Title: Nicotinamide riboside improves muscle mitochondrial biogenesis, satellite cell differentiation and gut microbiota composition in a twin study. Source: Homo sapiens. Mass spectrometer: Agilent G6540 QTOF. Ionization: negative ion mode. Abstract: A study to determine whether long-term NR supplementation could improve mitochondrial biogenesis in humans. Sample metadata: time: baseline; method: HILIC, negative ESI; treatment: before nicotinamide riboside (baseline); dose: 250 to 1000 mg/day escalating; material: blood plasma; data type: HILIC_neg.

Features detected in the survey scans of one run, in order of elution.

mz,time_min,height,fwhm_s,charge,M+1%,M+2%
380.993,2.28,1.1e3,6,-,-,-
615.002,2.28,1.0e3,12,-,-,-
558.994,2.28,1.0e3,35,-,-,-
354.987,2.28,9.6e2,4,-,-,-
508.997,2.28,9.5e2,9,-,-,-
562.997,2.29,1.2e3,36,-,-,-
644.994,2.29,8.8e2,12,-,-,-
454.999,2.30,1.2e3,5,-,-,-
302.989,2.30,1.1e3,18,-,-,-
741.006,2.30,9.3e2,7,-,-,-
587.004,2.30,9.2e2,8,-,-,-
550.996,2.30,9.0e2,7,-,-,-
572.990,2.30,8.8e2,14,-,-,-
713.002,2.31,1.2e3,48,-,-,-
488.991,2.31,1.2e3,9,-,-,-
494.995,2.31,1.2e3,20,-,-,-
590.997,2.31,1.2e3,17,-,-,-
496.994,2.31,1.1e3,6,-,-,-
396.988,2.31,9.9e2,10,-,-,-
372.997,2.31,8.8e2,4,-,-,-
472.993,2.32,1.2e3,6,-,-,-
344.984,2.32,1.1e3,9,-,-,-
620.997,2.32,1.1e3,12,-,-,-
676.996,2.32,1.1e3,8,-,-,-
412.993,2.32,1.0e3,22,-,-,-
484.993,2.32,1.0e3,7,-,-,-
586.997,2.32,9.9e2,23,-,-,-
686.994,2.32,9.8e2,12,-,-,-
656.992,2.32,9.4e2,8,-,-,-
296.993,2.32,9.3e2,4,-,-,-
420.995,2.33,1.3e3,22,-,-,-
334.992,2.33,1.2e3,22,-,-,-
514.997,2.33,1.1e3,16,-,-,-
684.993,2.33,9.5e2,12,-,-,-
815.005,2.33,9.1e2,62,-,-,-
728.996,2.33,8.8e2,12,-,-,-
608.998,2.35,9.3e2,13,-,-,-
320.996,2.35,9.1e2,20,-,-,-
318.984,2.36,1.3e3,14,-,-,-
246.044,2.36,1.3e3,4,-,-,-
336.990,2.36,1.1e3,23,-,-,-
280.986,2.36,1.0e3,12,-,-,-
622.997,2.36,9.9e2,76,-,-,-
410.993,2.36,9.3e2,10,-,-,-
318.989,2.37,1.4e3,7,-,-,-
258.999,2.37,1.2e3,16,-,-,-
183.015,2.37,1.2e3,6,-,-,-
442.995,2.37,1.1e3,79,-,-,-
627.004,2.37,1.0e3,9,-,-,-
513.000,2.37,1.0e3,5,-,-,-
646.996,2.37,9.9e2,4,-,-,-
410.988,2.38,1.2e3,4,-,-,-
642.999,2.38,1.2e3,53,-,-,-
604.996,2.38,1.0e3,6,-,-,-
542.996,2.38,1.0e3,53,-,-,-
496.994,2.38,9.8e2,6,-,-,-
590.989,2.38,9.7e2,10,-,-,-
291.001,2.38,9.4e2,14,-,-,-
702.993,2.38,8.8e2,6,-,-,-
564.999,2.39,1.2e3,50,-,-,-
594.994,2.39,9.7e2,29,-,-,-
527.003,2.39,9.1e2,4,-,-,-
529.000,2.40,1.2e3,34,-,-,-
522.996,2.40,1.1e3,48,-,-,-
468.995,2.40,1.1e3,15,-,-,-
466.994,2.40,1.1e3,12,-,-,-
560.995,2.40,9.5e2,8,-,-,-
629.007,2.41,1.1e3,6,-,-,-
392.987,2.41,1.1e3,6,-,-,-
588.998,2.41,1.0e3,32,-,-,-
342.994,2.42,1.1e3,6,-,-,-
654.998,2.42,1.0e3,13,-,-,-
250.994,2.42,1.0e3,23,-,-,-
807.005,2.42,1.0e3,20,-,-,-
476.994,2.42,9.3e2,9,-,-,-
823.003,2.42,9.0e2,28,-,-,-
380.997,2.43,1.1e3,18,-,-,-
687.003,2.43,9.9e2,3,-,-,-
777.006,2.43,8.9e2,10,-,-,-
484.997,2.45,1.2e3,39,-,-,-
388.993,2.45,1.1e3,10,-,-,-
692.999,2.45,9.6e2,45,-,-,-
312.993,2.45,9.1e2,13,-,-,-
228.992,2.46,1.2e3,4,-,-,-
226.994,2.47,1.3e3,15,-,-,-
536.993,2.47,1.2e3,6,-,-,-
446.994,2.47,1.1e3,72,-,-,-
704.998,2.47,1.0e3,15,-,-,-
859.003,2.47,9.5e2,32,-,-,-
310.994,2.47,9.3e2,15,-,-,-
710.998,2.47,8.9e2,10,-,-,-
384.996,2.48,1.2e3,23,-,-,-
230.990,2.48,1.2e3,10,-,-,-
653.002,2.48,1.1e3,4,-,-,-
677.005,2.48,1.1e3,18,-,-,-
793.004,2.48,1.0e3,31,-,-,-
515.000,2.48,1.0e3,7,-,-,-
302.990,2.48,1.0e3,9,-,-,-
701.009,2.48,9.6e2,7,-,-,-
735.005,2.48,9.3e2,7,-,-,-
